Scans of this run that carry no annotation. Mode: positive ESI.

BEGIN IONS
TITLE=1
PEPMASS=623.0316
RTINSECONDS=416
125.9905 5
289.9412 6
331.9539 13
351.9603 8
353.9555 4
373.9620 4
393.9698 20
413.9763 14
415.9724 14
455.9889 21
457.9815 7
475.9927 21
477.9893 37
478.9912 5
540.0067 100
541.0089 13
558.0169 32
623.0328 99
END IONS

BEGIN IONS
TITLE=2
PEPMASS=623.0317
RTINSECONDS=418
289.9430 6
331.9523 9
333.9477 6
351.9607 10
353.9568 6
373.9654 5
393.9694 25
395.9666 5
413.9767 17
415.9745 15
455.9881 24
457.9828 6
475.9939 25
477.9893 44
540.0068 100
541.0084 13
558.0168 36
623.0317 92
END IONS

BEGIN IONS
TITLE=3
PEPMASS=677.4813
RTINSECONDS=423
177.1319 1
184.0732 3
307.0445 1
310.3123 1
344.9825 1
677.4821 100
END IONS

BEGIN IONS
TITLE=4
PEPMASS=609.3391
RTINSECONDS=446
138.0159 4
189.0020 5
211.0640 4
213.0423 6
257.0850 4
264.1738 4
283.2591 7
311.1564 6
327.1584 13
328.1697 5
329.1782 8
330.1832 4
331.1781 5
331.2112 4
347.1892 20
365.1952 12
609.3398 100
END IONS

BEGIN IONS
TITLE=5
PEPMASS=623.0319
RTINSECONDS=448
287.9489 5
289.9453 7
290.9286 5
331.9544 12
351.9590 8
353.9563 5
393.9716 24
413.9773 16
415.9715 14
455.9857 22
457.9824 6
475.9926 22
477.9896 36
540.0059 100
541.0101 14
558.0164 33
559.0228 5
623.0314 99
END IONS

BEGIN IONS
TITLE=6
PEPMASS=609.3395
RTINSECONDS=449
123.0801 5
198.8603 5
326.2263 5
607.3629 13
609.3416 100
END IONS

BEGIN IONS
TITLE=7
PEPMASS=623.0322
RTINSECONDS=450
269.9370 5
287.9481 5
289.9429 8
291.9388 4
331.9529 12
333.9481 5
351.9604 11
393.9706 21
413.9788 12
415.9722 13
455.9873 17
457.9844 7
475.9933 22
477.9899 38
540.0065 97
541.0075 9
558.0172 35
623.0322 100
END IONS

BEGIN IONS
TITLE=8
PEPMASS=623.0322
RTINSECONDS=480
289.9424 7
291.9389 4
331.9545 11
351.9594 7
353.9547 5
373.9644 5
393.9705 19
413.9776 16
415.9727 12
455.9866 21
457.9844 6
475.9931 22
477.9895 31
478.9898 5
540.0068 92
541.0090 11
558.0170 37
623.0321 100
END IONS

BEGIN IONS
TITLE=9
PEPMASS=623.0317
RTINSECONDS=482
269.9392 5
287.9474 5
289.9436 7
331.9559 13
351.9595 9
353.9569 6
393.9706 23
413.9762 14
415.9749 16
455.9870 19
457.9829 7
475.9947 21
477.9897 39
478.9867 5
540.0062 100
541.0101 10
558.0161 33
623.0314 96
END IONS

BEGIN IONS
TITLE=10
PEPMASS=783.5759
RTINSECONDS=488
184.0727 86
301.1407 9
393.2973 100
394.3036 20
413.2668 63
414.2674 12
END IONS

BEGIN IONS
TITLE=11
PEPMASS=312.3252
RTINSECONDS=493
102.0909 8
137.1287 5
240.9066 7
254.1066 4
272.1451 4
312.3261 100
END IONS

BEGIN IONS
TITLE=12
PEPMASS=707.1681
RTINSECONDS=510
167.0549 10
223.0622 23
225.0415 6
285.0092 14
286.0132 7
287.0097 8
299.0608 12
301.0576 6
302.0632 8
355.0706 19
356.0719 8
357.0656 25
358.0730 7
359.0302 9
360.0305 7
361.0273 14
373.0966 11
707.1682 100
END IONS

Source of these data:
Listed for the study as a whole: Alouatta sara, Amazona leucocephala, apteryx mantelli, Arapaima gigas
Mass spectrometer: maXis
Run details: method: Kinetex Polar C18, qTOF maXis, positive mode; extract: methanol, 6x diluted
Data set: FB-IIN-GNPS Bile acids animal extracts 88 pos
Keywords: bile acids, animal extract
